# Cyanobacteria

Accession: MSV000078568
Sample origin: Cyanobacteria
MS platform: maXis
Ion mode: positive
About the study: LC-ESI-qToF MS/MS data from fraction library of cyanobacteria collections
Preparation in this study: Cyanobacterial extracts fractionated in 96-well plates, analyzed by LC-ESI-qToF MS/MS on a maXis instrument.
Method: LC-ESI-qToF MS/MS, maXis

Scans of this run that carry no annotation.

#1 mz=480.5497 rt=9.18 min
130.0772 9
140.0701 9
149.1298 9
169.0050 10
228.2704 8
254.1320 11
284.3032 12
288.9293 12
449.7583 9
451.2283 10
462.3727 9
464.4506 9
478.3301 9
480.5526 100

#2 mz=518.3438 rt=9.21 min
107.0881 54
163.0610 55
188.1034 51
245.1176 66
263.1709 54
274.0650 58
341.3352 61
373.1241 76
419.3854 60
447.1541 51
449.3494 54
452.8028 52
477.3205 100
485.2845 58

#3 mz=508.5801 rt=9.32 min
184.0474 8
226.9509 6
237.1167 7
284.2941 8
285.2899 8
308.9045 6
326.3432 7
397.1928 7
437.2372 6
441.3456 8
449.8007 6
504.2481 9
506.2836 6
508.5764 100

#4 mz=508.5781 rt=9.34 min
108.0789 8
235.0220 9
256.2636 14
256.2950 12
268.2967 8
270.3177 14
276.1544 9
284.3120 10
288.9299 9
306.8895 8
308.8905 8
336.2541 7
437.1936 8
508.5774 100

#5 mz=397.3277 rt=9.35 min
159.9348 8
165.0875 6
168.0258 7
175.1346 10
203.1801 7
239.1498 8
307.8630 7
312.1837 7
320.8513 7
361.3090 9
379.1955 8
393.1613 7
395.2160 13
397.3280 100

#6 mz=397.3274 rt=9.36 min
147.0710 7
172.1135 7
173.0940 5
196.1218 5
197.1376 7
239.8673 6
271.1205 5
306.8823 6
315.1620 5
354.1381 8
362.3006 6
395.2354 6
395.3344 6
397.3276 100

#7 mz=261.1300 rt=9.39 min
84.0873 8
127.9745 6
147.1021 6
171.9801 8
198.1445 7
223.9932 6
259.0793 12
259.1183 11
259.2812 11
261.1312 100

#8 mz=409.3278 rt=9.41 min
109.1054 9
155.9653 12
240.9195 12
242.9720 7
269.1317 11
277.2235 9
337.1339 10
341.2391 9
349.1741 9
389.1383 8
406.2072 10
407.2083 7
407.3190 8
409.3275 100

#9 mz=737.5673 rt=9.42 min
226.9495 16
265.9610 10
265.9902 11
347.0875 9
348.2675 9
354.0819 9
379.3697 10
385.2318 10
448.9438 10
468.9260 9
600.9523 10
693.4207 12
702.5169 9
737.5665 100

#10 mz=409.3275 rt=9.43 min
156.1421 7
166.9829 8
255.2155 6
267.1150 8
269.1061 7
272.9362 9
338.2684 7
343.1653 7
371.1662 12
371.2276 7
375.2340 9
407.1948 7
407.2395 12
409.3291 100

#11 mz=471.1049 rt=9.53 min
109.0847 5
116.0028 4
116.0525 4
133.0906 4
172.1150 25
265.9596 10
286.0341 4
288.0403 4
296.0361 4
306.8930 4
313.8386 4
336.9186 5
469.2824 11
471.1070 100

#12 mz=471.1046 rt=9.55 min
116.0549 4
128.0401 4
172.1153 29
173.1177 13
252.8932 3
265.9638 4
284.0249 3
286.0331 7
333.9480 3
395.1765 4
403.2167 4
468.5544 6
469.2947 8
471.1051 100

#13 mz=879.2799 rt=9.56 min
172.1155 22
174.1142 4
226.9491 6
286.0394 4
287.0449 6
471.1062 100
472.1074 28
473.1032 57
474.1072 10
475.0962 11
536.8653 4

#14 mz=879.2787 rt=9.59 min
172.1187 8
226.9488 12
288.0415 8
354.9179 7
372.2672 9
471.1080 100
472.1051 30
473.0081 8
473.1023 34
474.1085 18
601.1140 7
606.9396 7
829.7932 7
858.2686 7

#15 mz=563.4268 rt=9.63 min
90.9754 7
171.1068 9
177.1177 9
226.9492 10
245.1198 8
259.9449 7
271.0806 7
362.9299 7
427.2252 7
430.9177 11
560.4930 15
561.3113 11
561.3923 16
563.4250 100

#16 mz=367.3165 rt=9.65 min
95.0853 7
157.0110 5
225.2554 6
227.1322 10
255.1357 6
299.1949 7
324.3222 8
365.1183 7
365.2008 6
367.3191 100

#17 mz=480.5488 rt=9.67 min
158.9574 6
165.0902 5
209.0375 4
214.2548 5
226.9525 5
242.2841 11
254.2888 7
280.1044 6
310.1163 4
395.3351 5
412.9827 4
455.3475 4
462.2834 4
480.5514 100

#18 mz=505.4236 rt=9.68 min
109.1014 52
150.0988 47
158.9734 55
160.0860 54
309.2547 64
321.1155 54
340.7289 48
367.3133 96
368.3266 100
468.2261 49
475.8000 49
503.2742 49
503.3084 59
503.3824 48

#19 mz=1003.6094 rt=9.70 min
226.9521 6
388.8517 4
417.1095 5
563.4335 4
569.4443 4
627.2521 8
659.2842 100
660.2864 43
661.2907 13
702.8545 7
761.2464 5
864.7927 6
999.6089 4

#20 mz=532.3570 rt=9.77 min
363.9424 8
395.2192 16
419.9306 7
473.4053 7
497.8011 8
521.3624 10
529.3889 10
529.9281 8
530.2718 7
530.3313 8
530.3884 10
530.4833 11
530.5273 54
532.3604 100

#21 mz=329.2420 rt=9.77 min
151.1438 10
185.2072 8
217.0981 7
249.1058 11
256.1630 8
266.0775 8
285.2811 26
286.2803 10
286.3046 8
304.2986 8
327.2412 9
329.2414 100

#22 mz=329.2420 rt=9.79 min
114.1346 6
133.1088 6
134.0519 8
155.1014 8
169.1963 7
235.1742 6
268.2692 11
285.2764 7
286.2834 20
303.2946 7
309.2469 7
327.1428 10
327.2817 7
329.2433 100

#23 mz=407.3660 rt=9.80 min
123.1157 63
149.1308 65
159.1176 76
172.1159 69
183.1168 65
186.2243 76
214.2521 65
231.1688 63
269.2555 72
279.8006 63
324.2428 62
329.2578 61
362.2813 62
405.1565 100

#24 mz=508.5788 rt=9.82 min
210.1205 5
243.1396 6
254.2860 4
256.2658 5
309.1879 5
327.3614 4
371.1596 4
437.2310 6
439.1552 4
467.3477 6
478.4687 5
499.3528 4
500.3584 5
508.5777 100

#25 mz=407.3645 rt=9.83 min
101.9508 63
142.0509 60
184.8989 65
285.1360 63
301.1464 80
301.2017 80
341.2467 100
344.0170 55
347.3398 66
349.1708 60
366.2398 58
393.3468 49
405.1740 60
405.2999 92

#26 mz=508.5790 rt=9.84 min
191.1261 4
210.1119 5
214.0885 4
216.9196 4
250.1470 4
254.2907 4
256.3008 4
270.3166 4
436.6693 4
441.3313 4
489.4451 5
493.5506 5
505.2987 5
508.5803 100

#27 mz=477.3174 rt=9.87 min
166.0883 22
171.0601 20
242.2836 19
303.2634 18
329.2434 20
358.3025 52
395.3025 23
446.7744 19
474.2893 26
474.8269 33
475.1028 27
475.3219 20
475.3735 26
477.3199 100

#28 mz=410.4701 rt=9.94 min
107.9671 7
140.1455 7
193.2007 10
207.1165 7
211.1748 8
226.9491 9
235.1653 7
277.8833 7
342.1663 7
371.1771 7
375.2141 8
407.3050 8
408.1791 7
410.4702 100

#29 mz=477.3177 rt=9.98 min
122.0973 10
135.0027 11
153.0528 11
164.0809 14
171.0597 12
200.9528 12
406.2902 11
407.3820 11
437.3002 11
437.3389 27
455.3470 17
459.2693 17
474.8215 12
477.3195 100

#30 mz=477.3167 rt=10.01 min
128.1481 28
153.0560 20
154.0722 23
256.3022 19
271.1566 19
361.1500 21
387.2170 19
389.1815 23
437.3464 23
438.3427 28
474.3157 21
475.3415 34
475.7732 26
477.3213 100

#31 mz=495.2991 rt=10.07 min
90.9773 2
135.1348 2
169.0720 2
226.9512 14
270.3179 2
288.9359 2
294.9426 2
358.1302 2
461.2856 2
463.2754 2
478.4114 2
492.5410 4
493.3058 2
495.2990 100

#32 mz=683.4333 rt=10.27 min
158.9650 14
171.0963 9
226.9531 14
493.2654 9
503.2413 9
545.4097 12
579.2870 10
594.3171 24
647.9149 10
679.4551 12
681.3212 47
681.3881 10
681.4512 17
683.4344 100

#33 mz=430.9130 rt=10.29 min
156.9759 9
158.9657 10
184.8878 10
221.0898 10
221.1312 9
226.9510 100
227.9514 22
247.2373 9
294.9443 9
345.1622 9
374.2813 10
411.3763 12
429.1696 13
429.3137 23

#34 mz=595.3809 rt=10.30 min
140.9924 15
200.9589 15
226.9495 11
245.0547 11
252.8821 15
254.1254 11
268.2637 12
463.7639 10
479.9014 12
525.2964 15
526.2786 14
552.8680 11
592.3834 16
595.3771 100

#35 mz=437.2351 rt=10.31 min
85.9979 10
165.0156 8
184.8931 8
300.9456 7
321.9853 7
368.9942 7
374.2621 8
419.3842 8
421.3755 8
434.3137 8
435.1021 7
435.2213 13
435.3469 8
437.2364 100

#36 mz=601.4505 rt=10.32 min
158.9619 8
214.1522 7
226.9499 8
243.9436 8
281.2505 9
336.9106 9
362.9406 10
469.9305 8
597.4098 11
598.8798 9
599.2707 8
599.3130 9
599.3726 13
601.4464 100

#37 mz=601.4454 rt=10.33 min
115.0398 4
210.1631 4
226.9519 6
254.2296 4
265.9505 4
362.9315 6
420.7745 4
430.9135 7
467.8264 4
597.6427 4
598.4504 5
599.2763 4
599.3431 5
601.4438 100

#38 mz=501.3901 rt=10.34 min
158.9632 10
199.1401 10
226.9505 51
230.9505 9
231.0988 9
233.1364 9
362.9287 12
375.2472 10
458.2804 10
466.3252 9
467.3142 9
498.5261 9
499.2423 9
501.3888 100

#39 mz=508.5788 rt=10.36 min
158.9850 5
242.2966 6
256.2976 6
259.2789 4
270.3130 5
284.2993 5
289.1530 4
417.2400 5
421.2358 5
441.3110 4
445.3800 5
469.3838 6
471.8275 4
508.5819 100

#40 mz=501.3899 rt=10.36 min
150.1281 6
159.9677 6
195.7822 6
210.1122 9
226.9528 34
228.9477 6
250.3016 7
317.1336 8
437.2326 7
458.9532 7
459.2289 7
459.8390 8
499.3762 11
501.3925 100

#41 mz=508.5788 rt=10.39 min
107.0860 5
256.2644 6
256.2942 6
270.3184 4
276.1544 4
284.2990 6
287.1463 5
348.1787 5
427.2923 4
469.3566 5
478.8781 5
506.4193 5
506.5566 7
508.5796 100

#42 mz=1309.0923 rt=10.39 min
451.2919 8
451.3553 100
452.3571 63
453.3544 23
453.3998 9
469.3628 39
470.3676 12
566.8831 10
879.7222 66
880.7287 33
880.8182 8
881.7291 19
882.7325 14
927.0173 8

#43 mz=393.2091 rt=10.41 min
107.9668 10
158.9617 13
164.0631 6
249.1525 8
253.1993 8
257.1351 8
305.1407 7
305.9861 6
327.2487 6
359.2263 7
378.3847 8
391.1895 14
391.2658 7
393.2085 100

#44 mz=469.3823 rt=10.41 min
172.1148 18
226.9538 8
265.9574 13
352.8723 7
427.2805 10
429.3090 7
466.3321 7
466.5240 7
466.5591 8
466.8239 7
467.2411 19
467.3221 12
467.5341 11
469.3837 100

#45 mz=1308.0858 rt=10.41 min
226.9535 11
395.3769 7
430.9023 7
451.3506 100
452.3597 22
460.8959 6
469.3633 28
470.3616 10
702.8632 6
879.7180 27
880.7293 28
881.7266 14
882.7390 12
1236.7800 6

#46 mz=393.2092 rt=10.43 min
149.0253 13
226.9522 7
257.0721 6
277.1375 7
280.1507 6
303.8325 6
309.1669 6
312.1415 7
327.9342 5
329.0019 6
352.1187 8
390.1363 6
391.1748 6
393.2104 100

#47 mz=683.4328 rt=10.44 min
152.1440 9
216.9225 9
226.9553 15
271.1566 12
274.1471 10
302.1523 8
366.9028 9
410.1881 9
522.6012 10
557.3703 10
664.4703 9
680.3737 9
680.4744 14
683.4328 100

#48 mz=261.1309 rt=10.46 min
168.0543 4
183.0606 3
207.1511 3
219.1001 5
237.0922 3
258.0975 3
259.0851 4
259.1178 11
259.2146 3
259.2977 3
261.1313 100

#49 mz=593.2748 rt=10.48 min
171.0839 10
173.0781 13
230.9273 9
243.1181 13
463.3364 10
503.2427 50
503.2897 15
504.2471 21
505.2248 14
525.2833 18
549.2859 18
590.4319 10
591.4631 11
593.2765 100

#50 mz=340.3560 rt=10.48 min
175.0952 6
202.9873 4
255.1549 5
279.1491 6
298.3075 4
326.1708 5
338.1510 5
338.3413 4
340.3589 100

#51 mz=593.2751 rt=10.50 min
173.0770 14
421.2413 7
422.2728 7
449.2711 7
488.2140 11
503.2439 38
504.2447 12
505.2572 14
521.2828 7
549.2792 13
550.2947 13
591.3722 7
591.4504 8
593.2762 100

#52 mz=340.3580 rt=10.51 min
121.0992 4
122.0993 4
134.9986 4
184.8989 5
287.1595 4
318.0661 3
338.3441 3
340.3568 100

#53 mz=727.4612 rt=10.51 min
226.9502 14
252.8760 10
257.0275 12
320.1356 10
320.8680 14
347.1879 11
353.9100 10
362.9338 10
393.3034 11
592.8114 13
593.9139 10
685.4287 16
686.4609 11
727.4579 100

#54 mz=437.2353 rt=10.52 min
127.1519 7
144.1005 7
150.1375 9
179.1075 6
184.8879 11
203.0948 6
215.1000 7
320.8588 8
354.1567 6
402.2537 7
434.2928 7
434.7539 7
434.8120 8
437.2328 100

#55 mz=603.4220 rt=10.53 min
158.9621 16
173.0782 7
175.1345 7
211.1082 7
227.2070 7
231.2035 8
269.9550 7
294.9548 7
302.1451 7
309.0267 7
398.9316 7
464.9436 8
601.4595 9
603.4201 100

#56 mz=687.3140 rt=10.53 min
226.9499 22
271.0745 20
527.2079 22
528.1953 13
542.2255 18
641.2847 17
642.2869 26
643.2872 22
644.2950 28
683.4348 37
684.4396 47
684.9772 12
685.4348 22
687.3144 100

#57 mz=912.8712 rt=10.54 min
158.9671 4
200.9647 4
226.9539 13
287.0782 4
317.9238 4
326.0625 5
494.4576 5
494.5652 100
495.5684 57
496.5768 18
501.3900 7
774.9473 5
845.6039 8
909.1367 6

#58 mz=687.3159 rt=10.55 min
226.9484 7
509.1808 8
527.2000 12
528.2059 10
541.2189 9
542.2216 7
559.2587 6
595.2303 5
642.2734 17
643.2848 25
644.2828 9
683.4307 12
684.4397 13
687.3130 100

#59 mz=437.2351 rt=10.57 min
184.8851 9
187.1462 7
205.1876 7
232.9820 6
252.8864 7
265.9673 7
320.8601 7
375.2716 7
376.3133 9
434.2870 9
434.3179 9
435.1523 8
435.1866 6
437.2367 100

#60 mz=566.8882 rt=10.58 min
122.0976 16
158.9647 39
226.9501 81
294.9400 23
362.9264 100
410.2401 16
430.2878 17
430.9105 61
441.2862 21
453.7765 16
497.2287 18
499.9083 18
501.3876 50
502.3944 28

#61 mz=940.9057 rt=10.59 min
226.9568 5
362.9257 6
498.9105 5
522.5972 100
523.6000 50
524.6044 11
634.8920 4

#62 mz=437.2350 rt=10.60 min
252.8744 6
298.8682 8
315.1537 8
335.1386 7
359.2129 7
367.0291 7
371.1639 12
374.2630 7
375.2725 8
434.2950 6
435.1764 8
435.2243 18
435.3477 11
437.2351 100

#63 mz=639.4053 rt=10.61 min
226.9531 22
260.8837 8
283.2643 13
300.9638 10
312.3012 10
347.1734 8
375.2062 9
569.3106 17
580.7231 8
593.3568 8
625.4310 8
636.4152 10
637.3959 9
639.4097 100

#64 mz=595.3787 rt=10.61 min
173.0779 13
243.1306 10
351.0258 9
389.8513 15
391.1753 10
440.9975 9
506.3288 9
507.3369 9
525.2840 24
593.3884 16
593.4337 15
593.5458 13
593.7349 9
595.3833 100

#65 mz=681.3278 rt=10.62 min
479.2444 4
503.2459 24
504.2488 4
505.2472 4
549.2838 16
550.2917 9
575.2584 8
593.2770 64
594.2803 30
595.2872 9
635.2893 6
678.4901 6
679.4311 4
681.3282 100

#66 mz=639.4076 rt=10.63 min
107.0695 9
226.9524 20
283.2624 12
311.2865 9
346.9024 8
362.8656 9
430.9220 17
431.9372 10
569.3093 20
618.4273 8
623.5207 8
637.3073 15
637.4915 9
639.4077 100

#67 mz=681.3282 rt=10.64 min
503.2404 34
504.2476 11
549.2857 27
550.2877 12
575.2689 6
576.2632 6
593.2735 78
594.2775 38
595.2733 7
635.2802 9
636.2903 6
678.4997 7
679.4604 6
681.3260 100

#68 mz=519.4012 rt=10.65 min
230.0715 5
252.2124 5
261.1046 4
270.3127 28
271.3222 4
284.0912 4
291.1926 11
292.1909 8
441.2988 6
442.3005 4
464.5309 4
517.3031 4
517.3690 21
519.4004 100

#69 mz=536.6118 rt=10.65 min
78.1057 9
122.0953 17
172.9130 10
265.9609 13
268.9672 10
327.1986 9
353.3513 8
413.2401 12
441.2885 14
445.2650 9
467.5341 10
470.3700 8
533.8613 8
536.6116 100

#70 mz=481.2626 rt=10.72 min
175.0031 4
227.1262 5
252.8807 5
297.1641 4
441.2971 100
442.3017 17
479.2674 4
479.7281 4
481.2631 45

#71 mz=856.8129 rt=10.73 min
226.9514 11
438.5022 46
439.5063 11
441.2982 100
442.2990 20
447.9109 6
494.5677 6

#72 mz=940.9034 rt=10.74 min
226.9506 10
494.5643 5
522.5974 100
523.6011 37
524.6018 11

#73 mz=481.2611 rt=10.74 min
165.1259 6
213.1869 5
215.1091 6
256.2638 5
270.3087 6
316.1630 5
411.2371 5
441.2981 100
442.2996 40
478.2817 5
478.3122 6
479.2031 5
479.4533 6
481.2602 70

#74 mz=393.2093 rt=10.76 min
90.9756 5
107.9629 6
123.1003 5
158.9621 5
172.1187 5
178.9956 5
197.9851 5
226.1821 5
243.9532 5
256.9793 8
329.2254 6
391.2195 6
391.2808 9
393.2107 100

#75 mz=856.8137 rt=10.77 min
158.9617 5
226.9499 12
438.5009 34
439.5077 20
441.2961 100
442.3054 19
443.3059 6
494.5643 4
495.5663 9
765.2021 4
808.2274 4
853.2743 5

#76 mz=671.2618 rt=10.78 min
226.9510 17
311.2936 6
362.9281 11
401.9310 7
565.1930 6
585.2476 7
593.2292 26
621.2274 6
653.2462 8
654.2591 13
668.3975 7
668.6184 7
669.6272 13
671.2628 100

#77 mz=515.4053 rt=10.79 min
142.0650 9
226.9469 21
327.1954 11
362.9333 13
379.1020 12
441.2934 12
446.2867 10
453.7701 9
462.2181 10
477.3136 9
512.2833 13
513.2891 15
513.3950 15
515.4059 100

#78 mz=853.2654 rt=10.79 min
158.9660 17
226.9519 32
362.9234 9
438.5021 100
439.5048 23
441.2972 24
442.2856 11
488.8984 9
610.2723 11
651.8671 9
721.2254 24
765.2077 26
766.2071 11
853.2625 42

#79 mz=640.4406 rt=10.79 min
158.9659 23
243.1797 10
283.2671 15
284.2660 10
311.2967 11
356.3398 11
569.3109 14
588.4208 12
637.3013 19
637.4202 15
637.9684 24
638.6185 13
638.6713 16
640.4366 100

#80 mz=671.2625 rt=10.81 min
226.9504 14
283.2630 8
312.2988 8
362.9241 8
539.2034 8
593.2306 21
594.2304 10
595.2278 13
596.2319 8
621.2192 12
653.2466 10
668.6193 12
669.4235 9
671.2650 100

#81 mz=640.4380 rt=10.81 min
107.9692 11
133.0883 11
211.0909 10
223.0979 11
226.9557 28
236.1307 11
283.2619 19
368.7883 12
430.9215 10
447.3303 15
447.9135 12
619.7539 11
637.4253 11
640.4426 100

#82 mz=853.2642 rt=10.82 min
226.9521 23
438.5010 100
439.5086 36
440.3283 12
441.3020 15
447.9324 10
494.5679 14
498.9070 12
524.8190 11
651.8791 14
719.8708 11
765.2202 23
766.2147 27
853.2653 25

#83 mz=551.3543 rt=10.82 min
130.1575 10
136.0805 9
226.9570 16
253.1430 11
255.2849 14
344.1313 9
399.6754 10
448.2736 13
464.2745 10
481.2630 17
508.5379 29
510.5534 11
548.4468 10
551.3568 100

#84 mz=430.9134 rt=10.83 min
108.0807 6
135.0121 6
149.0220 13
158.9635 11
226.9517 100
227.9541 15
228.9500 8
307.1961 5
311.2936 6
360.9982 6
365.1050 6
429.2382 9
429.2825 17
429.3143 15

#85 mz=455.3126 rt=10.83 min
175.0165 9
184.8856 7
232.9818 8
315.1721 7
316.9271 8
319.0422 7
320.8651 8
329.1746 7
330.1792 9
355.1871 9
417.2147 7
420.2324 8
453.3664 7
455.3110 100

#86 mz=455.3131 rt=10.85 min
120.9829 4
193.0206 4
286.3132 4
301.1459 4
330.1755 3
413.2768 3
417.2757 4
419.7453 4
452.3020 4
452.4713 3
453.2152 5
453.2308 4
453.2883 7
455.3126 100

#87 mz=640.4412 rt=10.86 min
158.9669 11
168.0513 13
226.9531 12
242.9220 11
272.1927 12
283.2642 31
295.1117 13
362.9196 12
430.9276 15
534.8738 12
569.3084 11
637.9341 15
638.6672 12
640.4378 100

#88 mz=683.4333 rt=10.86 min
226.9520 25
227.9603 7
233.0760 8
311.1115 6
365.0556 7
379.9237 6
494.5736 7
496.2879 8
559.2739 7
607.3893 8
612.8459 7
681.4571 9
681.5898 8
683.4320 100

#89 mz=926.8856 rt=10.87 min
226.9507 22
235.1406 6
242.9313 7
244.1737 6
265.9607 6
294.9373 6
494.5652 100
495.5687 32
496.5740 18
508.5878 10
509.5779 6
510.5575 7
524.5974 6
923.0118 6

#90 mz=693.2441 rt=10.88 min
158.9624 6
226.9497 13
540.2288 6
593.2730 17
594.2773 7
607.2325 9
633.2294 18
634.2170 7
657.2563 6
661.2148 7
675.2236 11
690.7827 8
691.4961 7
693.2435 100

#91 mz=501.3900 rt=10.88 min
135.0027 6
158.9639 12
184.9984 6
226.9518 52
294.9354 15
362.9212 21
365.1959 6
375.2508 6
377.2552 6
388.8516 9
430.9353 6
437.2267 6
498.4178 6
501.3897 100
